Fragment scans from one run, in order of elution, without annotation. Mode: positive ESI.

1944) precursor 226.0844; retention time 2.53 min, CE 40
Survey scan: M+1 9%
226.085: 100
109.101: 85
95.086: 79
180.175: 68
198.113: 58
107.085: 52
79.054: 50
81.070: 49
212.009: 46
67.054: 45
55.055: 42
147.926: 41

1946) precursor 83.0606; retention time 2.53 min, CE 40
83.061: 100
55.055: 12

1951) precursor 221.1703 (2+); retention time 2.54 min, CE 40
221.171: 100
102.092: 92
58.066: 78
123.117: 65
258.171: 62
81.070: 37
171.126: 27
62.060: 17
302.196: 15
140.144: 15
84.081: 14
380.278: 13
95.086: 9
202.108: 9
57.070: 6
128.107: 6
85.065: 6
67.054: 6
181.027: 5
301.214: 5
145.050: 4
119.086: 4
121.102: 4

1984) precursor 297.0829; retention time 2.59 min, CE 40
283.031: 100
267.000: 87
73.047: 55
281.052: 50
225.043: 30
91.058: 25
265.020: 21
248.989: 16
223.028: 7
133.065: 6
209.012: 6
297.083: 5
207.034: 4

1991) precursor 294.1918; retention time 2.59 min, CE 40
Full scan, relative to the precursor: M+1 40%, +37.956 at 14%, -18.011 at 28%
123.117: 100
102.091: 93
145.050: 47
221.118: 36
202.108: 35
234.215: 30
57.070: 29
184.095: 27

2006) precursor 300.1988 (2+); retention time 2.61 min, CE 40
300.199: 100
193.139: 66
102.092: 59
123.117: 41
216.124: 35
283.175: 35
202.108: 30
81.070: 25
89.060: 24
159.065: 19
84.081: 17
99.044: 15
250.155: 14
145.050: 14
133.086: 14
143.095: 14
62.060: 11
302.197: 11
302.062: 10
193.641: 8
115.039: 8
58.065: 8
85.065: 7
282.053: 6
57.070: 6
114.565: 6
345.240: 6
177.113: 5
245.151: 5
206.146: 4
95.086: 4
416.230: 4
304.230: 4
193.159: 4
227.140: 4
284.031: 4

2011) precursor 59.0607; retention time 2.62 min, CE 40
59.061: 100
57.133: 4
53.918: 3
56.136: 3

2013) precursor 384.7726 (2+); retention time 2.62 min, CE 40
384.773: 100
102.092: 57
123.117: 17
81.070: 16
202.109: 16
84.081: 14
145.050: 10
67.054: 7
79.054: 6
93.070: 5
184.134: 5
585.375: 5
95.085: 5
128.107: 5
184.171: 4
334.729: 4
91.054: 4
85.065: 4
131.086: 4
105.070: 4
57.070: 3
285.182: 3
85.028: 3
117.070: 3
97.065: 3
307.248: 3
284.186: 3
317.950: 3
78.894: 3
80.199: 3

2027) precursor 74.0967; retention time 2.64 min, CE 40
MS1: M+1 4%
74.097: 100
58.066: 1

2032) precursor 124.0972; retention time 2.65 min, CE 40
81.053: 100
80.050: 38
79.037: 19
107.033: 16
96.044: 16
101.069: 15

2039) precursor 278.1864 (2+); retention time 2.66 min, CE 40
171.126: 100
278.186: 90
58.066: 69
123.117: 55
202.108: 40
81.070: 38
216.123: 28
149.024: 28
258.171: 27
159.066: 27
99.044: 26
84.081: 17
145.050: 15
156.139: 14
115.039: 12
140.144: 11
102.092: 9
95.086: 8
212.165: 8
171.627: 7
57.070: 7
97.065: 6
67.055: 5
98.097: 5
416.228: 4

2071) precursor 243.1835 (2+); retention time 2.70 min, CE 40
102.092: 100
243.184: 90
123.117: 37
193.139: 34
302.197: 24
81.070: 20
345.240: 13
202.108: 13
62.060: 12
123.044: 12
85.065: 12
133.065: 12
57.070: 9
84.081: 9
145.050: 7
143.095: 6
107.049: 5
128.108: 5
424.308: 5
173.124: 5
67.055: 4
58.066: 4
164.611: 4
95.086: 4
215.153: 4

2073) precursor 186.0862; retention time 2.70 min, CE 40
111.054: 100

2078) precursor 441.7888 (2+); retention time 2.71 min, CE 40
102.092: 100
441.788: 50
85.029: 24
123.117: 22
84.081: 22
140.144: 19
202.108: 14
81.070: 14
216.123: 12
145.050: 9
159.066: 7
334.729: 6
184.171: 5
128.107: 5
419.002: 5
583.467: 4
166.703: 4
103.095: 4
95.086: 4
255.768: 4
341.242: 4
699.412: 4

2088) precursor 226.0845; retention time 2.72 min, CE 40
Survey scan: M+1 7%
109.101: 100
180.175: 92
226.085: 91
95.086: 83
83.086: 82
198.114: 65
67.054: 63
55.055: 63
162.092: 57
210.014: 54
121.101: 52
211.009: 52
208.169: 51
106.066: 51
93.070: 49
69.070: 47
81.070: 47
127.880: 46
153.113: 44
107.086: 44
62.938: 43

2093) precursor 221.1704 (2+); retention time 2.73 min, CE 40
221.171: 100
102.092: 90
258.171: 68
58.066: 68
123.117: 64
81.070: 32
62.060: 18
171.126: 15
140.143: 14
302.198: 14
380.282: 10
84.081: 10
202.109: 7
95.086: 7
85.065: 7
57.070: 6
181.026: 5
67.054: 5
301.214: 4
148.113: 4
161.134: 4

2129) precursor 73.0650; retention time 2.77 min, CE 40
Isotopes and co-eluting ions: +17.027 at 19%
73.065: 100

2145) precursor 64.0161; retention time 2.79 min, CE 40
56.123: 100
55.342: 99
58.295: 99
56.397: 96
58.506: 95
50.387: 92
61.796: 89
50.123: 87
50.446: 85
61.497: 84
58.947: 83
51.829: 80
51.086: 73

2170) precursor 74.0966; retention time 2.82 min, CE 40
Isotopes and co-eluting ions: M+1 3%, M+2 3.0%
74.097: 100
58.065: 1

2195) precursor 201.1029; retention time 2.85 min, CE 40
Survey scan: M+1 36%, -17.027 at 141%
102.092: 100
62.060: 30
159.092: 23
85.065: 11
132.081: 7
123.117: 6
201.103: 5
84.081: 5

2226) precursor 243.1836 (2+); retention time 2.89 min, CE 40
102.092: 100
243.183: 98
193.139: 40
127.050: 39
123.117: 38
302.197: 32
111.054: 24
81.070: 21
138.092: 20
202.108: 18
84.081: 16
85.065: 14
133.065: 13
123.044: 12
62.060: 12
345.240: 11
145.050: 10
107.049: 9
168.075: 9
57.070: 9
117.055: 8
143.094: 7
215.152: 7
99.044: 6
424.307: 6
58.065: 6
140.080: 6
201.125: 6
67.054: 5
193.641: 4

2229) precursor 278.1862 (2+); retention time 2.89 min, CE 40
278.186: 100
171.126: 92
58.065: 57
123.117: 52
130.065: 47
202.108: 38
216.123: 33
81.070: 32
233.093: 31
149.024: 30
258.171: 29
99.044: 21
159.065: 19
145.050: 18
140.144: 14
226.285: 14
84.081: 13
115.039: 12
156.139: 11
304.225: 11
171.628: 10
102.092: 9
132.066: 9
95.086: 9
57.070: 8
120.081: 7
76.040: 7
212.164: 6
226.309: 6
160.081: 6
324.220: 4
330.823: 4
67.055: 4
107.086: 4

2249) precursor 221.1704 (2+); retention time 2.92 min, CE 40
221.171: 100
102.092: 99
123.117: 78
58.065: 78
258.170: 72
81.070: 45
171.126: 34
175.087: 22
158.060: 17
62.060: 17
84.081: 16
380.280: 15
302.197: 15
161.133: 14
140.143: 13
148.112: 11
202.108: 11
181.026: 10
119.086: 10
95.086: 9
67.054: 9
85.065: 9
57.070: 8
123.081: 8
151.110: 8
162.099: 8
206.162: 8
105.070: 8
142.597: 7
161.096: 7
145.050: 6
324.221: 6
137.059: 6
175.148: 6
132.044: 6
210.586: 5

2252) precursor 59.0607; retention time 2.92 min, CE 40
59.061: 100
59.050: 31
58.469: 3

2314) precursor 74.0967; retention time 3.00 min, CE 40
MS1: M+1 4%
74.097: 100
74.060: 2

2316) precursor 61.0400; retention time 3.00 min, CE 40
61.040: 100
54.307: 3

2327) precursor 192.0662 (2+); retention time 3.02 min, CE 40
174.149: 100
98.097: 50
146.060: 42
156.139: 24
116.107: 16
59.050: 10
114.091: 5
81.070: 4

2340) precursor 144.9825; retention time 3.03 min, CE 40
121.967: 100
118.066: 21
82.947: 19

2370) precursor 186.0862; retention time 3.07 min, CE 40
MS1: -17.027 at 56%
111.054: 100

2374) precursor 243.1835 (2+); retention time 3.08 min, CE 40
102.092: 100
243.184: 92
123.044: 47
133.065: 45
193.139: 37
107.050: 31
123.117: 31
302.197: 28
81.070: 19
202.108: 17
127.051: 13
62.061: 13
105.070: 13
111.054: 12
84.081: 10
85.065: 9
143.095: 8
168.076: 8
145.050: 8
345.240: 7
57.071: 7
424.308: 6
215.152: 6
173.122: 5
128.107: 5
230.270: 5
67.055: 5
58.065: 5
405.593: 4
95.085: 4

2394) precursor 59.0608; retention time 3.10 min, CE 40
59.061: 100
59.050: 24

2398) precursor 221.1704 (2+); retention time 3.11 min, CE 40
90.055: 100
203.111: 63
91.058: 46
221.171: 44
102.092: 41
58.066: 36
185.101: 34
123.117: 34
258.171: 29
81.070: 21
125.080: 15
85.065: 15
171.125: 12
72.044: 11
116.034: 11
117.038: 10
98.024: 10
143.090: 9
99.027: 9
57.070: 9
206.163: 9
302.196: 9
140.144: 8
104.079: 8
62.060: 7
380.279: 7
148.112: 7
91.053: 6
95.085: 6
96.053: 6
167.090: 6
181.026: 5
86.068: 5
103.076: 5
124.076: 5
67.054: 5

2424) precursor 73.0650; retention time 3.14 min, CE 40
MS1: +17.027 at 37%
73.065: 100
52.489: 6

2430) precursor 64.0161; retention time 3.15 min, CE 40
62.210: 100

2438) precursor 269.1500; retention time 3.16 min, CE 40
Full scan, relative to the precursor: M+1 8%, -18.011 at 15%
209.117: 100
136.076: 76
95.085: 57
149.096: 51
64.980: 40

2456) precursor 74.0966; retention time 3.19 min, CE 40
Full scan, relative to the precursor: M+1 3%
74.097: 100
56.050: 1

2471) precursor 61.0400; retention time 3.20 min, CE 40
61.040: 100
55.185: 2

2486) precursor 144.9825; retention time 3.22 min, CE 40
121.966: 100

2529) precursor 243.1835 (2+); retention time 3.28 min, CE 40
102.092: 100
243.184: 82
193.139: 34
123.117: 30
302.197: 28
111.054: 27
81.070: 22
62.060: 19
133.065: 17
168.075: 15
58.066: 15
123.044: 15
107.049: 14
127.050: 12
84.081: 12
85.065: 11
202.108: 10
57.070: 10
345.241: 10
215.152: 9
105.070: 9
145.050: 9
424.310: 9
107.034: 6
140.081: 6
421.746: 6
170.814: 6
198.128: 5
133.040: 5
230.929: 5
95.086: 5
111.062: 5
73.127: 5
58.145: 5

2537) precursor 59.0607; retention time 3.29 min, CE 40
59.061: 100
59.050: 19

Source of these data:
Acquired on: Thermo Q Exactive HF-X Orbitrap
Preparation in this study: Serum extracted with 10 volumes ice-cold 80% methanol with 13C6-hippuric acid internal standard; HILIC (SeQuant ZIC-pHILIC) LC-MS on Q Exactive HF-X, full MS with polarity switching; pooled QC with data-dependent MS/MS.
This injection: run type: pooled QC; method: positive ion data-dependent MS/MS; chromatography: HILIC; SeQuant ZIC- pHILIC (150 x 2.1mm,5um); material: Blood (serum)
Title: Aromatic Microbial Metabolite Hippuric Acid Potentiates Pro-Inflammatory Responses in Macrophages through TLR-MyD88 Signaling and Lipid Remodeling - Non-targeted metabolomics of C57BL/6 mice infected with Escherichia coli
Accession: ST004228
